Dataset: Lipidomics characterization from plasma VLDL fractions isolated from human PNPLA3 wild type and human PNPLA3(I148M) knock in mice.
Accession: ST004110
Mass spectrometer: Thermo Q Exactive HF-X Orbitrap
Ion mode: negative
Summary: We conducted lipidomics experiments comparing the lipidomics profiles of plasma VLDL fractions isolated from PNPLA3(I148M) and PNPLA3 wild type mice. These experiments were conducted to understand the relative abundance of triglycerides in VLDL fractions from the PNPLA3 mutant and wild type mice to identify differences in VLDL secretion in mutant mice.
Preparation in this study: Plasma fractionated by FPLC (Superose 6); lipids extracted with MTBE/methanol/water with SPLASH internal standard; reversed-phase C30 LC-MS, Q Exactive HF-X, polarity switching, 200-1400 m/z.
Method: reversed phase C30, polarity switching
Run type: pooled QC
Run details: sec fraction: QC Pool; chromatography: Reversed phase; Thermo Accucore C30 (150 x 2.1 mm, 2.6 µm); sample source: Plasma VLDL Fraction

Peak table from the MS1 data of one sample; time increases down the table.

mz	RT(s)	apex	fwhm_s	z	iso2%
772.959	791	9.0e4	12	-	-
470.939	791	3.0e5	13	-	-
888.561	791	2.7e5	6	-	-
550.880	791	2.6e5	11	-	-
953.539	791	2.6e5	7	-	-
482.958	791	2.4e5	13	-	-
330.112	791	2.1e5	9	-	-
867.600	791	1.7e5	9	-	-
458.895	791	1.7e5	9	-	-
911.583	791	1.6e5	7	1	-
492.856	791	1.3e5	10	-	-
777.635	791	1.2e5	11	-	-
249.116	791	1.2e5	17	-	-
517.922	791	9.2e4	5	-	-
844.949	791	9.2e4	13	-	-
468.942	792	3.3e5	14	-	-
538.861	792	2.9e5	14	1	-
801.618	792	1.3e5	9	-	-
223.028	792	1.2e5	8	-	-
995.550	792	9.5e4	9	-	-
485.162	792	9.4e4	13	-	-
794.952	792	2.2e5	13	-	-
522.910	792	1.3e5	8	-	-
1001.568	792	1.3e5	14	-	-
740.525	792	1.2e5	9	-	-
299.919	792	1.2e5	8	-	-
813.599	793	2.8e5	12	-	-
954.541	793	1.6e5	6	-	-
486.952	793	1.1e5	11	-	-
371.119	793	3.5e5	16	-	-
527.467	793	3.1e5	11	1	-
570.891	793	3.1e5	56	-	-
499.436	793	2.8e5	12	-	-
795.593	793	1.1e5	6	-	-
209.154	793	1.1e5	11	-	-
344.091	793	1.1e5	14	-	-
472.911	793	9.4e4	7	-	-
555.498	794	2.2e5	11	-	-
414.125	794	1.3e5	10	-	-
548.883	794	1.0e5	14	-	-
